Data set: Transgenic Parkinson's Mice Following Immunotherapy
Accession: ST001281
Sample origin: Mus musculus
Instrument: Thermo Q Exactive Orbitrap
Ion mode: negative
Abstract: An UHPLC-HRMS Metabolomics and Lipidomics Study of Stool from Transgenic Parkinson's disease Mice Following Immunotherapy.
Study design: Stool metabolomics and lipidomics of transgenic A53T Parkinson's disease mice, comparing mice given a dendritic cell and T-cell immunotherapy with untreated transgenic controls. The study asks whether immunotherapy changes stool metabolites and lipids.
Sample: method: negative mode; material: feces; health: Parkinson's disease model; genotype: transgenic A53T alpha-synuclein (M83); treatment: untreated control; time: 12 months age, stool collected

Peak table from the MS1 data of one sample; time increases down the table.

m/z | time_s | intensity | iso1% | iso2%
211.920 | 48 | 1.7e4 | - | -
248.880 | 48 | 1.4e4 | - | -
343.906 | 48 | 3.1e4 | - | -
562.798 | 48 | 2.6e4 | - | -
297.908 | 49 | 5.8e4 | - | -
299.905 | 49 | 3.8e4 | - | -
249.877 | 49 | 3.7e4 | - | -
339.792 | 49 | 3.3e4 | - | -
258.909 | 49 | 2.9e4 | - | -
505.881 | 49 | 2.4e4 | - | -
395.839 | 49 | 2.4e4 | - | -
401.828 | 49 | 2.3e4 | - | -
421.915 | 49 | 2.2e4 | - | -
325.876 | 49 | 2.2e4 | - | -
351.821 | 49 | 2.0e4 | - | -
248.997 | 49 | 1.7e4 | - | -
309.883 | 49 | 1.7e4 | - | -
473.855 | 49 | 2.8e4 | - | -
538.624 | 49 | 1.4e4 | - | -
464.806 | 49 | 2.9e4 | - | -
341.788 | 49 | 2.5e4 | - | -
473.327 | 49 | 1.6e4 | - | -
380.924 | 49 | 1.3e4 | - | -
319.817 | 50 | 2.7e4 | - | -
212.954 | 50 | 1.9e4 | - | -
597.767 | 50 | 1.3e4 | - | -
212.894 | 50 | 3.3e4 | - | -
321.815 | 50 | 2.8e4 | - | -
359.877 | 50 | 2.3e4 | - | -
356.840 | 50 | 1.6e4 | - | -
212.937 | 51 | 3.0e4 | - | -
212.829 | 51 | 1.6e4 | - | -
596.766 | 51 | 3.8e4 | - | -
249.001 | 51 | 1.7e4 | - | -
212.876 | 52 | 3.2e4 | - | -
381.923 | 52 | 2.0e4 | - | -
331.882 | 52 | 1.6e4 | - | -
226.990 | 52 | 1.3e4 | - | -
334.880 | 52 | 1.3e4 | - | -
212.946 | 52 | 3.5e4 | - | -
325.916 | 52 | 1.8e4 | - | -
478.847 | 52 | 1.7e4 | - | -
309.920 | 52 | 1.6e4 | - | -
212.942 | 52 | 6.6e4 | - | -
248.998 | 52 | 2.9e4 | - | -
437.893 | 52 | 1.3e4 | - | -
215.914 | 53 | 1.9e4 | - | -
363.255 | 53 | 2.5e4 | - | -
500.125 | 53 | 2.4e4 | - | -
714.117 | 53 | 2.3e4 | - | -
212.934 | 53 | 2.1e4 | - | -
375.255 | 53 | 1.6e4 | - | -
410.328 | 53 | 1.5e4 | - | -
672.788 | 53 | 1.4e4 | - | -
578.142 | 54 | 4.3e4 | 31 | -
373.929 | 54 | 2.4e4 | - | -
510.154 | 54 | 2.1e4 | - | -
549.188 | 54 | 2.0e4 | - | -
333.898 | 54 | 1.4e4 | - | -
850.092 | 54 | 1.7e4 | - | -
250.145 | 55 | 1.6e4 | - | -
453.903 | 55 | 1.5e4 | - | -
497.848 | 55 | 1.4e4 | - | -
212.897 | 55 | 5.0e4 | - | -
212.929 | 55 | 2.6e4 | - | -
689.841 | 55 | 1.9e4 | - | -
212.994 | 55 | 1.5e4 | - | -
636.890 | 55 | 1.4e4 | - | -
248.982 | 55 | 1.4e4 | - | -
852.743 | 56 | 2.0e4 | - | -
226.990 | 56 | 1.4e4 | - | -
212.937 | 56 | 2.2e4 | - | -
207.837 | 57 | 1.3e4 | - | -
248.924 | 58 | 1.8e4 | - | -
248.939 | 58 | 1.6e4 | - | -
226.990 | 58 | 1.5e4 | - | -
548.871 | 59 | 1.5e4 | - | -
330.872 | 59 | 1.4e4 | - | -
313.239 | 59 | 1.3e4 | - | -
399.889 | 60 | 2.2e4 | - | -
249.005 | 60 | 1.5e4 | - | -
399.254 | 60 | 5.3e4 | - | -
248.920 | 60 | 2.5e4 | - | -
212.870 | 60 | 1.8e4 | - | -
835.777 | 60 | 1.8e4 | - | -
400.258 | 62 | 1.5e4 | - | -
437.893 | 62 | 1.3e4 | - | -
774.244 | 63 | 2.3e4 | - | -
242.944 | 63 | 5.4e4 | - | -
730.813 | 63 | 2.7e4 | - | -
248.994 | 63 | 1.6e4 | - | -
587.921 | 63 | 1.6e4 | - | -
662.824 | 64 | 4.6e4 | - | -
738.267 | 64 | 3.8e4 | 41 | -
669.818 | 64 | 3.6e4 | - | -
660.824 | 64 | 3.5e4 | - | -
248.998 | 64 | 2.9e4 | - | -
660.251 | 64 | 2.5e4 | - | -
248.916 | 64 | 2.2e4 | - | -
469.873 | 64 | 2.0e4 | - | -
